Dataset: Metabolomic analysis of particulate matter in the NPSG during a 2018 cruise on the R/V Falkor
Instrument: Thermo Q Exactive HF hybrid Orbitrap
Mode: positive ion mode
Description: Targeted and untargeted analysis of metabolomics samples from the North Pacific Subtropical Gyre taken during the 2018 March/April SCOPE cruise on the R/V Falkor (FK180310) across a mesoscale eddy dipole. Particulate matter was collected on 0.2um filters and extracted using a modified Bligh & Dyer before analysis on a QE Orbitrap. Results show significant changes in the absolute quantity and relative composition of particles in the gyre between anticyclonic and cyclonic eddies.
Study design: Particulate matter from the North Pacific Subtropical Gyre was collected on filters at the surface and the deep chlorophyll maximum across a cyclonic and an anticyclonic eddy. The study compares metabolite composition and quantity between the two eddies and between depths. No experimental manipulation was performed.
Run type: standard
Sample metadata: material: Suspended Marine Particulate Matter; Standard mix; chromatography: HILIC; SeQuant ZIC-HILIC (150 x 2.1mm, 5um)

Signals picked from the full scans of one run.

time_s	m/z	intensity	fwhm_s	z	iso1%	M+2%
755	160.097	4.4e4	66	-	-	-
755	121.065	4.0e4	13	-	-	-
755	191.957	3.8e4	14	-	-	-
755	153.074	3.5e4	34	-	-	-
758	163.112	4.7e4	40	-	-	-
758	146.081	3.7e4	23	-	-	-
760	172.097	3.5e4	18	-	-	-
760	143.107	3.4e4	11	-	-	-
761	501.914	9.6e4	241	-	-	-
763	270.279	4.0e4	7	-	-	-
763	439.995	3.4e4	13	-	-	-
764	284.295	4.4e4	55	-	-	-
764	289.984	4.1e4	14	-	-	-
764	142.086	4.0e4	44	-	-	-
764	139.087	4.0e4	5	-	-	-
764	227.279	4.0e4	33	-	-	-
764	104.908	3.8e4	35	-	-	-
764	84.045	3.6e4	9	-	-	-
764	228.069	3.5e4	15	-	-	-
764	163.133	3.5e4	15	-	-	-
764	456.959	3.3e4	9	-	-	-
765	398.968	6.9e4	66	-	-	-
765	164.128	4.1e4	10	-	-	-
766	137.060	3.8e4	18	-	-	-
767	258.134	4.4e4	68	-	-	-
767	225.148	3.4e4	11	-	-	-
767	172.152	3.3e4	40	-	-	-
767	243.016	5.4e4	131	-	-	-
768	108.081	4.4e4	10	-	-	-
768	123.394	4.3e4	28	-	-	-
768	499.952	3.9e4	22	-	-	-
768	416.978	3.9e4	15	-	-	-
768	165.127	3.5e4	23	-	-	-
768	201.021	3.4e4	15	-	-	-
769	239.985	8.5e4	140	-	-	-
769	199.181	6.1e4	354	-	-	-
769	207.073	4.1e4	9	-	-	-
769	273.133	3.5e4	26	-	-	-
770	179.997	6.2e4	226	-	-	-
771	124.025	5.2e4	122	-	-	-
771	316.000	4.9e4	23	-	-	-
771	332.207	4.1e4	44	-	-	-
772	231.983	2.2e5	243	-	-	-
772	147.117	4.5e4	8	-	-	-
772	229.107	3.4e4	8	-	-	-
772	220.118	3.4e4	34	-	-	-
773	173.117	3.3e4	12	-	-	-
774	238.988	8.3e4	93	-	-	-
775	143.070	4.5e4	56	-	-	-
775	352.197	4.2e4	15	-	-	-
775	146.081	3.8e4	20	-	-	-
776	72.045	3.5e4	8	-	-	-
776	439.995	3.3e4	8	-	-	-
777	72.081	2.5e5	29	-	-	-
777	173.993	1.2e5	245	-	-	-
777	234.185	5.0e4	15	-	-	-
777	178.123	4.1e4	42	-	-	-
777	269.175	3.8e4	10	-	-	-
777	101.028	6.8e4	60	-	-	-
777	143.107	4.4e4	25	-	-	-
778	127.112	4.5e4	64	-	-	-
778	140.067	4.2e4	26	-	-	-
778	80.980	3.9e4	20	-	-	-
778	228.123	3.7e4	16	-	-	-
778	163.133	3.5e4	10	-	-	-
779	122.969	1.3e5	4	-	-	-
779	123.111	9.6e4	34	-	-	-
779	223.987	6.1e4	215	-	-	-
779	364.233	4.7e4	100	-	-	-
779	85.077	4.0e4	10	-	-	-
779	137.984	3.3e4	15	-	-	-
779	179.143	3.3e4	26	-	-	-
780	157.979	1.3e5	244	-	-	-
780	176.025	8.2e4	189	-	-	-
780	232.984	6.3e4	242	-	-	-
780	503.912	6.1e4	49	-	-	-
780	171.138	3.6e4	13	-	-	-
780	202.108	3.5e4	16	-	-	-
780	396.037	3.3e4	18	-	-	-
781	122.689	4.6e4	51	-	-	-
781	127.098	4.0e4	46	-	-	-
782	183.032	4.7e4	12	-	-	-
782	202.180	4.4e4	15	-	-	-
782	167.071	3.8e4	7	-	-	-
783	225.148	4.2e4	18	-	-	-
783	228.069	4.1e4	18	-	-	-
783	187.144	3.4e4	9	-	-	-
784	104.107	3.3e4	15	-	-	-
785	237.987	1.9e5	242	-	-	-
785	123.117	1.1e5	73	-	-	-
785	163.033	4.9e4	113	-	-	-
785	207.073	4.7e4	32	-	-	-
785	97.040	4.4e4	31	-	-	-
785	163.112	4.3e4	26	-	-	-
785	128.107	4.2e4	30	-	-	-
785	137.060	4.2e4	23	-	-	-
785	142.123	3.9e4	50	-	-	-
785	269.175	3.7e4	29	-	-	-
785	143.003	3.4e4	11	-	-	-
786	106.038	4.7e4	115	-	-	-
786	112.087	4.6e4	90	-	-	-
786	154.948	3.3e4	7	-	-	-
787	542.940	4.5e4	47	-	-	-
787	439.995	3.7e4	9	-	-	-
787	149.132	3.5e4	19	-	-	-
787	222.149	3.6e4	17	-	-	-
787	544.939	3.3e4	8	-	-	-
788	124.004	7.9e4	172	-	-	-
789	123.394	4.2e4	22	-	-	-
789	137.132	3.9e4	11	-	-	-
789	83.050	3.8e4	12	-	-	-
789	191.957	3.7e4	24	-	-	-
790	135.102	5.2e4	176	-	-	-
790	153.127	3.9e4	22	-	-	-
790	98.097	3.7e4	28	-	-	-
790	228.019	3.5e4	13	-	-	-
790	177.091	3.4e4	14	-	-	-
791	290.269	4.4e4	84	-	-	-
791	130.097	3.7e4	10	-	-	-
791	107.049	3.3e4	11	-	-	-
792	167.071	4.0e4	17	-	-	-
792	165.127	4.0e4	33	-	-	-
792	72.045	3.9e4	18	-	-	-
792	199.169	3.4e4	18	-	-	-
793	340.348	4.4e4	10	-	-	-
793	141.139	3.6e4	7	-	-	-
794	274.274	5.7e4	230	-	-	-
794	85.065	4.7e4	141	-	-	-
794	175.144	4.5e4	12	-	-	-
794	220.118	3.6e4	9	-	-	-
794	227.200	3.4e4	11	-	-	-
795	165.064	7.5e4	11	-	-	-
795	542.940	5.1e4	32	-	-	-
795	228.123	4.0e4	12	-	-	-
795	138.066	3.9e4	61	-	-	-
795	244.191	3.7e4	30	-	-	-
796	173.117	3.3e4	20	-	-	-
797	329.964	5.6e4	135	-	-	-
797	115.123	4.1e4	46	-	-	-
797	403.135	1.3e5	10	-	-	-
797	85.077	3.9e4	17	-	-	-
797	163.133	3.6e4	14	-	-	-
797	137.984	3.5e4	16	-	-	-
798	112.084	3.3e4	11	-	-	-
798	171.138	3.3e4	8	-	-	-
799	117.102	4.2e4	76	-	-	-
799	180.102	4.2e4	50	-	-	-
799	202.180	4.1e4	14	-	-	-
799	249.185	3.6e4	8	-	-	-
799	273.133	3.4e4	5	-	-	-
799	83.086	3.4e4	17	-	-	-
800	195.974	5.2e4	84	-	-	-
800	438.998	4.2e4	73	-	-	-
800	415.981	4.1e4	15	-	-	-
800	183.032	4.0e4	6	-	-	-
800	341.196	3.8e4	9	-	-	-
800	229.107	3.7e4	13	-	-	-
800	222.170	3.4e4	13	-	-	-
802	496.917	4.3e4	30	-	-	-
803	98.995	7.6e4	252	-	-	-
803	140.082	5.2e4	101	-	-	-
803	139.087	4.3e4	27	-	-	-
803	261.133	3.8e4	11	-	-	-
803	129.066	3.7e4	42	-	-	-
803	302.160	3.7e4	44	-	-	-
803	140.067	3.6e4	24	-	-	-
804	414.980	8.2e4	214	-	-	-
804	73.065	4.6e4	85	-	-	-
805	178.123	3.8e4	28	-	-	-
805	192.954	3.8e4	8	-	-	-
806	352.196	3.7e4	20	-	-	-
806	439.995	3.6e4	5	-	-	-
806	112.084	3.4e4	22	-	-	-
806	100.087	5.9e4	119	-	-	-
806	108.081	4.0e4	8	-	-	-
807	172.097	4.0e4	51	-	-	-
807	123.394	3.9e4	9	-	-	-
807	122.689	3.9e4	9	-	-	-
807	354.978	3.6e4	15	-	-	-
807	84.045	3.3e4	17	-	-	-
808	247.166	5.3e4	78	-	-	-
808	73.077	4.8e4	72	-	-	-
808	252.144	3.3e4	10	-	-	-
810	165.064	8.6e4	6	-	-	-
810	97.040	4.0e4	12	-	-	-
811	137.063	2.5e5	43	-	-	-
811	119.090	6.2e4	74	-	-	-
811	369.050	5.6e4	23	-	-	-
811	179.143	3.7e4	9	-	-	-
811	146.081	3.7e4	21	-	-	-
811	648.885	3.4e4	15	-	-	-
812	263.149	7.6e4	24	-	-	-
812	113.096	3.4e4	23	-	-	-
812	130.098	3.4e4	11	-	-	-
814	122.968	9.9e4	5	-	-	-
815	245.138	3.8e4	10	-	-	-
815	183.036	3.6e4	16	-	-	-
815	229.107	3.5e4	7	-	-	-
816	199.169	3.6e4	7	-	-	-
816	149.132	3.6e4	6	-	-	-
